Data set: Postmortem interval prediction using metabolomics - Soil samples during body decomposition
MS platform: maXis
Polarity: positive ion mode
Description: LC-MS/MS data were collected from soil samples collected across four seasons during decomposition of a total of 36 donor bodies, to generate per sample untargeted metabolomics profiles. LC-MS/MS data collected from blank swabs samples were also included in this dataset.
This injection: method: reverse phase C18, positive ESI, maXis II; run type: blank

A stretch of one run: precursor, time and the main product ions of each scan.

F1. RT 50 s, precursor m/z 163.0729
strong (>30%): 163.0763
medium (5-30%): 105.0305

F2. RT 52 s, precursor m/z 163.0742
strong (>30%): 163.0724
medium (5-30%): 105.0337

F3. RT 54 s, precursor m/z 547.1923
strong (>30%): 337.1012
medium (5-30%): 338.1031 233.0745

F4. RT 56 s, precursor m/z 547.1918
strong (>30%): 337.0991
medium (5-30%): 338.1070 233.0738
weak (<5%): 337.0160 339.1107

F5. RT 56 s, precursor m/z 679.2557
strong (>30%): 365.1312 337.1046
medium (5-30%): 366.1332 338.1013 365.0652

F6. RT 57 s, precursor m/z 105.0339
strong (>30%): 105.0351
medium (5-30%): 77.6170 89.6668

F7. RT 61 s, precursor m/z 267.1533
strong (>30%): 267.1497
medium (5-30%): 205.1243 247.0855 95.0648 263.0714 167.1033 209.1041 250.1278
weak (<5%): 231.2160

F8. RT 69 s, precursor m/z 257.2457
strong (>30%): 257.2436 163.0728
medium (5-30%): 105.0279 239.1845 188.0510 187.1679 239.1308 101.0428 239.1075 220.2202 254.2959 109.0922 239.0220

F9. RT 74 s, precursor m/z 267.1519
strong (>30%): 267.1524
medium (5-30%): 216.9624 249.1646 257.0618 99.0792 245.0346 265.1360 265.2492 206.1159
weak (<5%): 154.1356

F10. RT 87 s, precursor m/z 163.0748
strong (>30%): 163.0768
medium (5-30%): 105.0089

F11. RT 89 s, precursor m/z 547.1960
strong (>30%): 337.1018
medium (5-30%): 338.1097 233.0749
weak (<5%): 337.0099

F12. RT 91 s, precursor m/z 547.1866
strong (>30%): 337.1036
medium (5-30%): 338.1092 233.0792 337.0320 338.0786

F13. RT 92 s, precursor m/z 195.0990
strong (>30%): 195.1028
medium (5-30%): 170.9520 168.9292

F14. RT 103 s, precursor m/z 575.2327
strong (>30%): 365.1340 337.1007 261.1118
medium (5-30%): 338.1043 338.0678 261.0724 366.1452 367.1210 337.0303 339.1788 259.0847
weak (<5%): 262.1009 275.1956 336.9853

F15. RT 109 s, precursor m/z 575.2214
strong (>30%): 337.1000 365.1361 261.1052
medium (5-30%): 338.1048 366.1364 337.0640 262.1139 233.0793 337.0104
weak (<5%): 337.1932 336.9684 345.1781 364.6761 310.2377

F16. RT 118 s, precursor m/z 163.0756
strong (>30%): 163.0766
medium (5-30%): 105.0363

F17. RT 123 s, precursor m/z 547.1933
strong (>30%): 337.1020 338.1063
medium (5-30%): 233.0759

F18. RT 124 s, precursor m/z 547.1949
strong (>30%): 337.1018
medium (5-30%): 338.1036 233.0770

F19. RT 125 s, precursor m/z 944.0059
strong (>30%): 944.0057
medium (5-30%): 311.9917 443.9939 463.4664 468.8092 635.2552 941.5003
weak (<5%): 768.0009 942.1504 341.9026 789.9933 613.0266 922.8934 661.0154

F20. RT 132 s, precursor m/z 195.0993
strong (>30%): 173.0610 188.9863 176.9887
medium (5-30%): 128.9698

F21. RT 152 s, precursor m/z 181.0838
strong (>30%): 159.9328 151.0217 175.0340 165.0941

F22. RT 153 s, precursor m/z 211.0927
strong (>30%): 149.0596 105.0324
medium (5-30%): 211.0946 105.0110 106.0024 165.0652 163.0290 188.0466 115.9994 181.0184 149.0114
weak (<5%): 150.0359 106.0367

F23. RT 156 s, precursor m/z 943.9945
strong (>30%): 943.9831
medium (5-30%): 657.9825 547.1859 916.9179
weak (<5%): 927.6420 872.5917 901.9628 452.9452 903.0378 629.0112 483.0190 841.1487 358.0093 424.4551

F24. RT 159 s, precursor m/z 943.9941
strong (>30%): 944.0052
weak (<5%): 663.3742 223.0941 204.0484 580.8607 571.0004 940.8306 366.1495 498.9429 705.1134 727.1089 774.7169 249.8978 603.1821

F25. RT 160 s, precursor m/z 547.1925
strong (>30%): 337.1044
medium (5-30%): 233.0771 338.1059

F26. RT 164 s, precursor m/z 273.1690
strong (>30%): 273.1676
medium (5-30%): 269.0867 217.0814 236.2309 271.1302

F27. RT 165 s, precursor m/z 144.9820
strong (>30%): 144.9782 121.9654
medium (5-30%): 131.9581 137.0118 122.0159 121.9229 121.9973 123.9523 124.0444

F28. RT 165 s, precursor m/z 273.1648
strong (>30%): 255.0667 237.9953 251.0931

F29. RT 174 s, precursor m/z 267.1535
strong (>30%): 267.1559
medium (5-30%): 191.0975 263.0819 95.0783 233.1919 215.0205 197.0020

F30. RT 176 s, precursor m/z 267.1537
strong (>30%): 267.1528
medium (5-30%): 208.1374 239.1493 216.9813 193.1719 160.9849 224.9368 251.1627 217.9359 229.0085 265.1385 109.0691 249.1509 215.0405

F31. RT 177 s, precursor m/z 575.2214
strong (>30%): 365.1352 337.0977 261.1045
medium (5-30%): 366.1415 338.1077 233.0688 262.0980 367.1391 337.0020
weak (<5%): 573.1165 377.1119 259.0848 557.1592

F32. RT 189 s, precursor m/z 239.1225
strong (>30%): 163.0771 105.0377
medium (5-30%): 75.0318 81.0753 210.0676 111.0838 162.9952 163.0320 81.0441 141.0850 215.0327 164.0850 178.9640 117.0924

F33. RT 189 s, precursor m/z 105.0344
strong (>30%): 105.0326

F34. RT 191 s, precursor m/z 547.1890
strong (>30%): 337.1045
medium (5-30%): 338.1026 233.0750 234.0807
weak (<5%): 339.1035

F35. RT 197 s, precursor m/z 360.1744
strong (>30%): 163.0747
medium (5-30%): 105.0299 164.0804 165.0853 197.0742 179.0574 343.1668 357.2171

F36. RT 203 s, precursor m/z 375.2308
strong (>30%): 375.2314
medium (5-30%): 149.0533 355.1777 276.0907 115.8962
weak (<5%): 332.2238 339.2202 240.0656 272.9076 357.2440 373.1967 245.7633

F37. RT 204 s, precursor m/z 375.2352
strong (>30%): 375.2392
medium (5-30%): 149.0549 330.2532 271.9702 151.0855 333.1474 335.2571 203.0861 318.2225
weak (<5%): 198.0661 261.1021 338.9460 281.0413 371.2101

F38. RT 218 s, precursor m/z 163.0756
strong (>30%): 105.0365
medium (5-30%): 105.9970 105.0025 96.0898

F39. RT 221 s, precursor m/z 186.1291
strong (>30%): 186.1320 163.1072
medium (5-30%): 81.0595 149.0895 145.0977 104.9971 169.1185 146.0555 181.9510 129.0694
weak (<5%): 180.7929

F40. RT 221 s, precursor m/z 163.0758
strong (>30%): 104.9815 106.0286 105.0275

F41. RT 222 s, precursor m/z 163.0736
strong (>30%): 163.0744 105.0346

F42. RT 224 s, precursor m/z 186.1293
strong (>30%): 186.1295 163.1190
medium (5-30%): 163.0781 127.0957 164.0974 137.0142 125.0803 179.9227 181.1280 146.1059 181.9418

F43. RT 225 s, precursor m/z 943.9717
strong (>30%): 943.9841
medium (5-30%): 365.1383 327.2006 162.1009
weak (<5%): 941.0691 200.9445 425.7805 399.0360 365.0995 748.1255 541.0636 461.1291 790.3099 887.0647

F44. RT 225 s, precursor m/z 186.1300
strong (>30%): 163.1116 186.1281
medium (5-30%): 170.0570 181.1313 161.0554 75.0193 127.0968 149.0592 144.1225 181.1101

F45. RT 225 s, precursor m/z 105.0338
strong (>30%): 105.0363
medium (5-30%): 105.0099

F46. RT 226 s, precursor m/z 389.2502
strong (>30%): 389.2485 387.2225
medium (5-30%): 167.0319 234.0470 387.1387 356.7733 160.9916 319.2231 225.9808 314.1775 245.1037 347.9677
weak (<5%): 387.3140 387.0962

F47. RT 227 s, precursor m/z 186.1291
strong (>30%): 186.1287 163.1141 164.1159 181.1142
medium (5-30%): 116.0382 177.9656 163.0685 84.9584 121.0677 183.1114 171.9735 179.9782 141.0930 127.0845

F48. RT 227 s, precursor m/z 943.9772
strong (>30%): 943.9821
medium (5-30%): 433.0618 373.0742 763.2391 281.0190 195.0954 675.0123 941.4809
weak (<5%): 644.9477 233.0784 285.0523 885.6485 661.3439 452.9431

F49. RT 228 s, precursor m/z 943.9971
strong (>30%): 943.9926
medium (5-30%): 337.1147 365.0548
weak (<5%): 313.0485 753.9077 844.1898 903.0450 217.0794 495.7386 496.8568 365.1624 525.9636 786.3306 452.8539

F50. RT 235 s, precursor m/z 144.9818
strong (>30%): 121.9667 144.9808
medium (5-30%): 121.0552 126.0373 122.0192

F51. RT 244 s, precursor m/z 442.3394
strong (>30%): 233.0763 442.3421 117.0900 234.0722
medium (5-30%): 425.3062 426.3039 400.0356 234.1713 425.2350 175.1317 399.0905 223.1205 237.0068 105.0316

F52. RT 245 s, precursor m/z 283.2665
strong (>30%): 113.1043 107.0829 220.1535 100.0670 153.1207 233.0728 111.0695 265.2122 237.1997 260.0440 139.1094 227.0643 240.1938 197.0093

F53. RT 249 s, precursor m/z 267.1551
strong (>30%): 267.1539
medium (5-30%): 249.1380 233.1582 227.0393 219.0157 249.0556 183.0921 221.1530 249.0799 251.1847

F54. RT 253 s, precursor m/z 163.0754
strong (>30%): 163.0748 105.0341

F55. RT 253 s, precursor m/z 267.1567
strong (>30%): 111.1164 249.1228 221.1816 205.0040 206.1584 243.0092 182.9142
medium (5-30%): 194.9539

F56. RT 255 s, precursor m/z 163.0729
strong (>30%): 163.0690
medium (5-30%): 105.0332
weak (<5%): 105.0684

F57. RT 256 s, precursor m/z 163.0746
strong (>30%): 105.0342 121.0987
medium (5-30%): 105.0096

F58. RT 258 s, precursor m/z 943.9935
strong (>30%): 943.9977
medium (5-30%): 638.2839
weak (<5%): 383.1282 704.9112 419.0928 437.1189 635.3350 465.0408 568.1790 365.7686 726.1951 791.0043 892.9352 365.8774

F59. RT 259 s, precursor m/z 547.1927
strong (>30%): 337.1021
medium (5-30%): 338.1072 233.0757

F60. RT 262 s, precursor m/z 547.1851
strong (>30%): 337.1049
medium (5-30%): 233.0763 338.1042 339.1130

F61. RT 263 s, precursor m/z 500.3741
strong (>30%): 483.3447 500.3699 233.1715 117.0897
medium (5-30%): 115.0782 483.2734 118.0957 173.1211 371.1001 485.3708 483.2256 262.1112 484.3396 349.2140

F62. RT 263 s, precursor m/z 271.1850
strong (>30%): 271.1886
medium (5-30%): 235.9366 224.9404 252.1919

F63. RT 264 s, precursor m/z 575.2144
strong (>30%): 365.1320 337.0995 261.1084
medium (5-30%): 338.1033 366.1407 233.0871 365.0714 233.0497 262.1209 366.1784 367.1410 261.0080 567.9522 259.0971

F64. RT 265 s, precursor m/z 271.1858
strong (>30%): 212.2140 89.0646 231.1324 211.1975 190.0194

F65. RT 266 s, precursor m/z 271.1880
strong (>30%): 271.1840
medium (5-30%): 195.1207 255.1802 207.2047 209.1256 239.0040 215.1710 247.9932 256.1570 237.1448

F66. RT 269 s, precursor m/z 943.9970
strong (>30%): 943.9995
medium (5-30%): 479.0593 95.0034 240.9734 565.9590 336.7859 337.0959 643.2861 751.0970 394.8393 406.9406 472.9980
weak (<5%): 693.8849 677.9765

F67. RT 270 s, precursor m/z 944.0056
strong (>30%): 943.9968
medium (5-30%): 562.9342 209.1228 365.1231 652.3842 249.0380 367.1368
weak (<5%): 761.9837 840.2498 927.8937 497.3169

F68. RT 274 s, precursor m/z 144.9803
strong (>30%): 121.9690 144.9826
medium (5-30%): 121.9978 131.9651 131.9468 122.0211 103.9827

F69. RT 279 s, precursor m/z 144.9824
strong (>30%): 144.9807 121.9660
medium (5-30%): 103.9972 115.9955 122.0192 103.9490

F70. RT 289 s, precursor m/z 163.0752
strong (>30%): 163.0746
medium (5-30%): 105.0270

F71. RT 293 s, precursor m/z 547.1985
strong (>30%): 337.1034
medium (5-30%): 338.1017 233.0791

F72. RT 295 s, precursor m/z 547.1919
strong (>30%): 337.1007
medium (5-30%): 233.0767 338.1071

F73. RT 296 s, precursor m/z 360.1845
strong (>30%): 163.0772
medium (5-30%): 105.0343 164.0351 165.0970 275.0501
weak (<5%): 215.1449 164.0783

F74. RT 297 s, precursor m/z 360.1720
strong (>30%): 163.0764
medium (5-30%): 164.0582 233.0803 345.1617 241.8785 340.2434 356.0513 358.2176
weak (<5%): 174.1799

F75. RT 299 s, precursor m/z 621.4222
strong (>30%): 621.4136
medium (5-30%): 337.0965
weak (<5%): 307.0803 557.9988 233.0859 619.3198 176.1158 248.9097 265.9484 456.8369 281.1396 365.1538 458.1619 522.1853

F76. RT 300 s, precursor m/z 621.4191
strong (>30%): 621.4175
weak (<5%): 337.0984 447.2857 393.9583 365.1476 277.1107 331.9558 600.8704 469.0502 227.9029 280.0094 338.1122 372.9131 608.9820

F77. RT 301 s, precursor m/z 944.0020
strong (>30%): 943.9929
medium (5-30%): 366.1704 488.9640 897.8837 337.0963 813.3706 789.9750 262.8564 423.0245
weak (<5%): 252.0110 706.9518 783.0748 267.1546 875.1033

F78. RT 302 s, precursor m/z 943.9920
strong (>30%): 943.9825
medium (5-30%): 237.0892 301.0486 481.4300 590.7018 901.7335 211.0824 337.1057 810.9554 593.0676
weak (<5%): 899.1671 594.1865 282.0239 365.1299

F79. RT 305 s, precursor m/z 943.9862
strong (>30%): 551.2145 353.1384 925.0176 267.0621 316.9243 338.0776 337.0866 758.1241 901.0805 733.0922 469.2635 886.9254 905.0080 275.1249

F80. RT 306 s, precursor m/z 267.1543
strong (>30%): 267.1574
medium (5-30%): 255.0742 249.1529 251.1685 153.1615 203.1703 265.2475 251.1987 161.0830 209.0797 249.1967 125.0768
weak (<5%): 207.0580

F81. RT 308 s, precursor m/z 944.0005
strong (>30%): 943.9898
medium (5-30%): 337.1058 627.1115 229.0520 762.9688 378.9670 577.1130 925.9877 545.8646 622.2031 253.0485
weak (<5%): 200.9409 751.0276 648.2759

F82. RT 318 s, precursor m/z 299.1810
strong (>30%): 258.2462 233.0792 277.1289 105.0303 252.0383 125.1364 179.1428 135.1188 239.2343 219.0594 109.0879 217.0094 263.0818 281.1220

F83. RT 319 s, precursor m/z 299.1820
strong (>30%): 299.1817
medium (5-30%): 257.2566 257.2249 279.2313 265.2619
weak (<5%): 222.2287 253.1713 257.0225 219.1670 156.9576 280.2296

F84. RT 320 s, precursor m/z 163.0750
strong (>30%): 163.0748 105.0363

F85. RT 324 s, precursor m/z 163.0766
strong (>30%): 163.0729
medium (5-30%): 105.0340 124.0890

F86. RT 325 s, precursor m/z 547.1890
strong (>30%): 337.1039
medium (5-30%): 338.1007 233.0740 337.0412
weak (<5%): 336.9952

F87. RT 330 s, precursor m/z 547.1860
strong (>30%): 337.1016
medium (5-30%): 338.1146 233.0764 338.0562
weak (<5%): 233.0348

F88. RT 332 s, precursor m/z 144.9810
strong (>30%): 144.9801 121.9668
medium (5-30%): 121.9464 131.9688 122.0228 103.9426

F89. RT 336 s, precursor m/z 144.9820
strong (>30%): 121.9642
medium (5-30%): 104.0032 103.9602 122.9609
weak (<5%): 131.9521

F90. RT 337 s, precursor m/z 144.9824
strong (>30%): 144.9806 121.9664
medium (5-30%): 121.9351 131.9574 105.0330
weak (<5%): 122.0142

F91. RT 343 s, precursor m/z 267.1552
strong (>30%): 267.1524
medium (5-30%): 149.0633 109.1024 251.1794 190.1149 165.1533
